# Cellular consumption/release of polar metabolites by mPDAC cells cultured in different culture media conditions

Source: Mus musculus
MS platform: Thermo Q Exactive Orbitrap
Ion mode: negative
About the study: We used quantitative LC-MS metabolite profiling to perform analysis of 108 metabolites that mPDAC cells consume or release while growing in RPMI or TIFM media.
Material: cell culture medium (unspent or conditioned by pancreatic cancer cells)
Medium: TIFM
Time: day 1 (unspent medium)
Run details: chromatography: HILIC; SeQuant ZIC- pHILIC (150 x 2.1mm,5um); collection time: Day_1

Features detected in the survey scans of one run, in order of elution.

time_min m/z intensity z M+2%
12.85 76.971 2.4e5 - -
12.85 213.003 2.0e5 - -
12.85 217.018 1.6e5 - -
12.85 212.991 1.5e5 - -
12.85 865.178 6.8e4 - -
12.85 350.360 6.6e4 - -
12.85 244.967 4.8e4 - -
12.85 168.752 4.7e4 - -
12.85 149.316 4.3e4 - -
12.85 89.206 3.4e4 - -
12.85 74.206 3.3e4 - -
12.85 85.184 3.2e4 - -
12.85 133.802 3.0e4 - -
12.85 93.007 2.9e4 - -
12.85 119.947 2.6e4 - -
12.85 70.628 2.4e4 - -
12.85 88.799 2.4e4 - -
12.86 184.704 4.3e4 - -
12.86 113.025 2.8e4 - -
12.86 85.210 2.5e4 - -
12.88 194.029 1.7e5 - -
12.88 191.054 1.7e5 - -
12.88 115.004 8.0e4 - -
12.88 98.026 3.5e4 - -
12.88 74.209 3.4e4 - -
12.90 753.677 5.3e4 - -
12.90 115.041 3.2e4 - -
12.90 264.921 3.0e4 - -
12.90 91.023 2.7e4 - -
12.92 190.997 2.5e5 - -
12.92 116.026 9.9e4 - -
12.92 136.045 7.9e4 - -
12.92 155.000 5.7e4 - -
12.92 334.976 4.8e4 - -
12.92 188.423 3.3e4 - -
12.92 131.000 2.7e4 - -
12.92 523.383 2.5e4 - -
12.92 138.021 2.4e4 - -
12.94 98.815 3.5e4 - -
12.96 191.049 1.8e5 - -
